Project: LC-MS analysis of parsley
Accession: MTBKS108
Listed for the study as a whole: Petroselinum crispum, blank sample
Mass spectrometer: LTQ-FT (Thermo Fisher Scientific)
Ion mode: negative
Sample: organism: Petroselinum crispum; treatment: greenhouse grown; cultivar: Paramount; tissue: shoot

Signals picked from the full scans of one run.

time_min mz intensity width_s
29.05 323.1350 2.1e4 20
29.09 493.1927 2.6e4 13
29.09 611.2194 1.8e4 15
29.14 381.1768 4.4e4 15
29.14 389.1090 1.9e4 13
29.18 363.1662 3.0e4 25
29.18 563.1032 1.8e4 13
29.22 507.1721 1.9e4 20
29.26 423.0603 8.8e4 40
29.26 353.1454 7.7e4 15
29.26 399.1508 6.6e4 12
29.26 553.1775 3.0e4 20
29.26 471.1720 2.7e4 15
29.30 443.1771 2.5e4 37
29.30 397.1717 1.9e4 37
29.38 439.1458 3.9e4 35
29.38 347.0985 3.2e4 17
29.38 301.0931 2.7e4 17
29.43 346.1144 2.4e4 17
29.51 391.1610 4.9e4 18
29.59 409.1352 6.7e4 13
29.63 513.2189 3.2e4 27
29.63 441.1615 2.5e4 17
29.63 395.1561 1.8e4 17
29.76 463.1094 3.5e4 15
29.80 409.1717 3.7e4 12
29.84 455.1771 4.8e4 31
29.88 409.1353 6.4e4 22
29.92 407.1560 5.6e4 15
29.92 361.1507 2.2e4 15
30.00 768.1632 6.8e4 36
30.00 661.2346 2.0e4 15
30.04 380.1563 7.0e4 29
30.04 323.1350 2.0e4 29
30.08 345.0828 8.7e4 17
30.08 599.1616 8.6e4 12
30.16 433.1353 4.6e4 14
30.16 449.2029 4.6e4 14
30.16 405.1404 3.1e4 41
30.16 479.1407 2.6e4 14
30.16 399.1509 2.2e4 19
30.20 341.1456 5.5e4 22
30.24 521.1876 3.4e4 29
30.28 541.2137 7.1e4 29
30.28 353.1455 5.3e4 15
30.28 399.1510 4.7e4 10
30.28 495.2084 3.0e4 27
30.28 363.1661 2.0e4 10
30.32 387.1330 1.8e4 15
30.40 514.1861 2.3e4 28
30.40 379.1613 2.2e4 31
30.44 561.1858 6.1e4 24
30.56 363.1662 8.3e4 14
30.56 381.1769 3.1e4 16
30.56 355.1071 3.1e4 31
30.68 715.3031 3.5e4 26
30.68 877.3555 2.8e4 14
30.68 473.1879 2.6e4 23
30.68 945.3086 2.3e4 11
30.68 709.2927 2.2e4 11
30.68 481.1931 2.2e4 23
30.72 673.2929 8.8e4 18
30.72 727.3396 1.9e4 14
30.72 426.1621 1.8e4 16
30.72 399.1431 1.7e4 18
30.75 445.1387 5.0e4 16
30.75 1159.4678 3.5e4 12
30.75 809.3113 2.1e4 12
30.75 719.2804 2.1e4 18
30.75 399.1333 2.1e4 14
30.79 582.2772 7.6e4 16
30.79 831.2576 3.2e4 14
30.79 787.2331 2.1e4 19
30.87 511.2037 2.3e4 30
30.91 509.1880 9.2e4 14
30.91 445.1929 8.1e4 14
30.91 371.1563 3.5e4 16
30.91 377.1457 1.7e4 14
30.95 495.2085 6.2e4 16
30.95 895.3079 2.9e4 23
30.95 682.2930 2.3e4 14
30.99 309.1194 5.8e4 59
30.99 927.3349 4.8e4 21
30.99 218.1037 3.6e4 14
30.99 714.3188 2.1e4 16
31.03 741.2452 8.7e4 25
31.03 783.2556 8.3e4 13
31.06 593.1725 2.2e4 23
31.06 467.0966 1.9e4 32
31.06 494.1156 1.8e4 32
31.10 315.0725 7.5e4 18
31.10 711.2351 7.3e4 13
31.10 1159.3214 2.5e4 15
31.10 881.2925 2.5e4 13
31.10 679.2458 2.1e4 15
31.17 449.1668 1.7e4 30
31.29 507.2086 3.9e4 16
31.29 341.0915 3.6e4 30
31.29 337.1507 2.7e4 22
31.29 461.2030 1.8e4 14
31.32 395.1924 5.2e4 18
31.32 279.1089 4.9e4 25
31.32 643.2820 2.4e4 28
31.36 469.1929 3.0e4 18
31.40 525.2192 4.3e4 19
31.40 755.2606 1.9e4 14
31.47 952.3006 2.7e4 15
31.47 825.3389 2.6e4 15
31.53 363.1662 7.3e4 17
31.53 773.3442 1.8e4 15
31.56 693.2606 3.9e4 15
31.56 391.1248 2.2e4 17
31.60 533.1514 8.5e4 11
31.60 963.2966 2.1e4 25
31.60 407.1561 2.0e4 23
31.60 325.0932 1.9e4 14
31.60 817.2425 1.8e4 21
31.64 487.1460 2.4e4 32
31.68 741.2814 2.0e4 17
31.71 457.1928 6.8e4 15
31.71 411.1873 5.0e4 17
31.71 887.3383 3.1e4 13
31.71 805.2402 2.7e4 25
31.71 451.2187 1.8e4 15
31.74 951.2966 6.5e4 10
31.74 823.3443 1.8e4 13
31.78 887.3022 6.2e4 11
31.78 402.0866 2.0e4 36
31.90 659.1826 3.6e4 15
31.90 375.0935 3.3e4 32
31.94 741.2448 3.6e4 19
31.98 597.2035 2.8e4 24
32.02 823.3074 3.1e4 24
32.06 873.2866 2.1e4 14
32.10 526.1568 2.3e4 16
32.13 449.2029 4.5e4 14
32.21 379.1611 2.0e4 19
32.33 895.2339 6.9e4 12
32.33 909.2505 3.8e4 14
32.33 541.2138 2.0e4 19
32.33 749.1774 2.0e4 14
32.49 367.1611 2.8e4 17
32.49 622.1806 2.1e4 17
32.53 395.1561 2.6e4 31
32.53 441.1615 2.4e4 19
32.53 385.1537 2.3e4 14
32.53 357.1193 1.7e4 14
32.57 409.1718 3.6e4 19
32.61 363.1663 2.3e4 17
32.65 605.2119 3.2e4 21
32.65 511.1128 2.0e4 26
32.68 365.1454 5.2e4 12
32.68 529.1233 3.8e4 19
32.68 373.1142 1.7e4 24
32.72 563.1254 3.8e4 17
32.72 477.1979 2.5e4 24
32.76 406.1291 3.4e4 26
32.76 475.1095 1.7e4 26
32.81 627.1564 6.2e4 26
32.89 570.1829 2.9e4 15
32.93 507.2085 6.7e4 17
32.93 461.2030 2.2e4 15
32.93 815.3184 2.0e4 15
32.93 377.1820 1.9e4 17
32.97 478.2058 4.0e4 26
33.01 725.2504 3.0e4 12
33.01 521.1515 1.7e4 31
33.05 449.1668 6.4e4 28
33.05 343.1037 2.1e4 12
33.12 729.2818 6.0e4 14
33.12 564.1361 2.5e4 16
33.12 550.1936 2.5e4 14
33.12 479.2138 2.0e4 24
33.16 795.3285 4.2e4 19
33.16 345.1559 2.3e4 19
33.16 839.3183 2.1e4 21
33.16 1091.2941 1.7e4 35
33.20 479.1773 6.5e4 26
33.20 405.1769 5.6e4 26
33.20 609.1465 5.0e4 21
33.20 451.1825 3.6e4 28
33.24 809.2719 2.3e4 23
33.29 405.1041 7.4e4 23
33.29 343.1037 2.4e4 21
33.29 597.2038 2.3e4 37
33.32 707.2766 6.9e4 14
33.32 539.1621 2.3e4 25
33.43 783.2556 2.9e4 16
33.47 325.0966 2.6e4 26
33.51 469.1929 4.7e4 26
33.59 411.1273 3.3e4 21
33.59 771.3286 3.2e4 30
33.63 925.2821 2.9e4 21
33.63 835.2842 2.4e4 17
33.63 405.1405 1.7e4 19
33.63 783.2919 1.7e4 23
33.71 549.1828 2.2e4 23
33.75 903.3703 5.8e4 14
33.75 903.3341 2.0e4 21
33.78 479.1772 8.3e4 28
33.78 791.3182 4.6e4 14
33.78 479.2136 4.5e4 16
33.82 413.1666 4.5e4 14
33.82 539.1983 3.4e4 21
33.82 465.1617 3.2e4 18
33.86 367.1611 5.4e4 14
33.86 501.1728 1.8e4 18
33.90 784.1489 3.8e4 35
33.94 377.1455 4.7e4 18
33.98 645.2612 7.3e4 19
34.01 616.2248 1.9e4 14
34.05 487.1459 2.9e4 25
34.09 595.2608 4.8e4 17
34.13 489.2191 3.1e4 21
34.13 649.2381 2.2e4 17
34.13 495.2085 2.0e4 19
34.13 535.2034 1.9e4 19
34.13 647.2192 1.8e4 26
34.13 447.1874 1.8e4 17
34.17 561.1229 1.7e4 21
34.21 579.1570 2.6e4 28
34.21 881.3284 1.9e4 28
34.21 739.2657 1.7e4 21
34.25 621.2399 2.6e4 14
34.25 494.1518 2.5e4 23
34.25 467.1329 2.2e4 23
34.25 407.1562 2.1e4 19
34.29 909.3231 7.0e4 12
34.29 369.1769 4.2e4 18
34.29 855.3135 4.1e4 19
34.29 853.3342 1.7e4 26
34.33 423.1512 5.2e4 16
34.33 747.2347 4.4e4 11
34.33 299.1139 2.4e4 21
34.40 345.1193 8.2e4 18
34.40 541.2502 4.0e4 14
34.44 315.0725 7.8e4 34
34.44 591.1931 2.3e4 23
34.48 521.1877 4.8e4 25
34.52 475.1856 3.8e4 17
34.52 481.1929 2.7e4 21
34.52 481.1354 1.7e4 30
34.56 429.1799 8.2e4 12
34.56 771.1980 5.9e4 14
34.56 577.1777 5.8e4 23
34.56 817.2035 5.3e4 14
34.56 411.1695 3.3e4 14
34.56 593.1513 2.1e4 14
34.60 879.3524 2.9e4 12
34.60 407.1562 2.1e4 23
34.64 395.1927 2.4e4 9
34.68 425.1668 7.3e4 14
34.68 379.1613 5.8e4 18
34.68 383.1021 3.2e4 25
34.68 323.1351 2.1e4 18
34.68 799.3611 1.9e4 14
34.71 481.2294 9.1e4 13
34.71 829.3342 6.9e4 13
34.71 689.2695 2.0e4 13
34.71 343.1038 1.8e4 18
34.71 207.0335 1.8e4 11
34.75 765.2460 4.4e4 18
34.75 507.2089 2.9e4 20
34.75 487.1461 2.5e4 30
34.75 665.1758 2.2e4 18
34.79 657.2069 7.9e4 18
34.79 837.2670 3.8e4 18
34.79 451.1826 2.4e4 22
34.79 833.2754 2.1e4 18
34.79 504.1446 1.8e4 20
34.82 977.4081 4.1e4 13
34.82 650.0009 1.9e4 20
34.86 414.1047 3.2e4 29
34.86 863.3774 2.3e4 16
34.90 503.1411 7.3e4 20
34.90 927.3723 2.8e4 16
34.90 973.3751 2.8e4 11
34.90 581.5828 2.2e4 20
34.90 526.1957 2.1e4 20
34.90 1223.3313 2.0e4 16
34.90 761.2152 1.9e4 11
34.93 611.1479 2.4e4 20
34.93 781.2777 2.4e4 14
34.93 829.2449 1.8e4 11
34.93 491.1201 1.7e4 20
34.97 925.3560 5.2e4 14
34.97 495.2089 1.9e4 23
34.97 863.2465 1.7e4 14
35.01 477.1619 7.2e4 23
35.01 443.1928 4.0e4 20
35.01 581.5920 2.8e4 16
35.01 650.0129 2.5e4 14
35.01 526.2032 2.5e4 18
35.01 613.9011 2.2e4 12
35.01 933.2873 1.9e4 16
35.01 480.4476 1.8e4 20
35.01 690.6372 1.8e4 46
35.01 736.6781 1.7e4 27
35.05 833.2358 6.7e4 18
35.05 985.3409 6.4e4 16
35.05 889.3342 5.9e4 14
35.05 791.2986 2.5e4 27
35.05 941.3498 2.3e4 22
35.05 865.2992 2.1e4 16
35.05 827.2830 1.8e4 22
35.09 641.1730 5.6e4 16
35.09 519.1362 5.3e4 30
35.09 475.1463 4.3e4 30
35.13 1069.3053 7.9e4 16
35.13 623.1621 7.7e4 18
35.13 1087.3155 5.9e4 18
35.13 625.1988 3.1e4 29
35.13 803.2624 2.2e4 20
35.13 445.1441 2.2e4 27
35.17 435.1879 3.2e4 22
35.17 627.2145 2.9e4 29
35.17 581.6000 2.8e4 25
35.17 526.2114 2.5e4 25
35.17 650.0200 2.3e4 26
35.17 1327.4752 2.2e4 13
35.17 769.2783 2.0e4 17
35.17 847.2519 2.0e4 22
35.17 613.9085 1.9e4 22
35.17 480.4522 1.8e4 28
35.20 891.2467 4.8e4 20
35.20 929.2336 4.7e4 22
35.20 721.2568 4.7e4 15
35.20 565.2511 4.7e4 15
35.20 581.6092 2.9e4 15
35.20 823.2880 2.7e4 19
35.20 526.2179 2.6e4 24
35.20 650.0302 2.5e4 17
35.20 613.9188 2.0e4 15
35.20 571.1312 2.0e4 15
35.20 480.4622 1.9e4 11
35.20 391.1979 1.9e4 24
35.20 891.2317 1.8e4 20
35.20 915.3718 1.7e4 13
35.24 949.3185 8.0e4 15
35.24 927.3358 4.8e4 17
35.24 795.3323 4.7e4 13
35.24 526.2270 3.1e4 6
35.24 581.6187 3.0e4 12
35.24 787.2521 2.6e4 29
35.24 480.4699 2.1e4 19
35.24 1071.2846 2.0e4 8
35.24 736.7073 2.0e4 15
35.27 851.3557 5.7e4 17
35.27 1131.3992 2.5e4 12
35.27 451.2190 2.5e4 17
35.27 849.3408 2.5e4 14
35.27 791.2621 2.4e4 19
35.27 775.2306 2.3e4 19
35.27 625.1415 1.8e4 19
35.30 863.2825 8.8e4 14
35.30 1247.3545 4.0e4 12
35.30 783.3659 2.6e4 12
35.30 395.1928 2.5e4 21
35.30 1125.3524 2.2e4 17
35.30 649.9916 2.0e4 10
35.30 461.1671 1.9e4 14
35.30 445.1268 1.8e4 19
35.30 803.3559 1.8e4 24
35.34 741.3552 8.9e4 10
35.34 847.2149 7.2e4 12
35.34 801.2094 4.9e4 10
35.34 731.2621 2.5e4 14
35.37 797.3450 8.1e4 12
35.37 817.3346 7.5e4 12
35.37 867.3136 3.3e4 15
35.37 939.3710 2.9e4 14
35.37 761.3455 2.5e4 10
35.37 829.3714 2.3e4 12
35.37 677.2669 2.1e4 10
35.37 871.3450 1.9e4 14
35.37 849.3608 1.9e4 14
35.41 503.1775 8.8e4 21
35.41 405.1770 8.6e4 13
35.41 663.2144 6.4e4 17
35.41 899.3395 2.0e4 17
35.44 417.1406 9.1e4 15
35.44 449.2033 3.6e4 17
35.44 703.2091 3.4e4 15
35.44 735.2352 3.3e4 21
35.44 345.1193 2.9e4 15
35.44 779.2975 2.0e4 22
35.44 493.2294 1.9e4 13
35.48 329.0881 3.8e4 19
35.48 391.1249 2.2e4 15
35.51 505.1931 2.4e4 19
35.55 295.1401 2.8e4 17
35.55 527.2351 2.5e4 17
35.59 725.2147 3.0e4 28
35.63 585.1464 6.6e4 13
35.63 581.2457 2.7e4 17
35.66 1133.3049 3.6e4 17
35.66 645.2405 3.1e4 17
35.66 745.2193 2.7e4 15
35.66 609.2042 2.5e4 25
35.66 979.2936 2.3e4 12
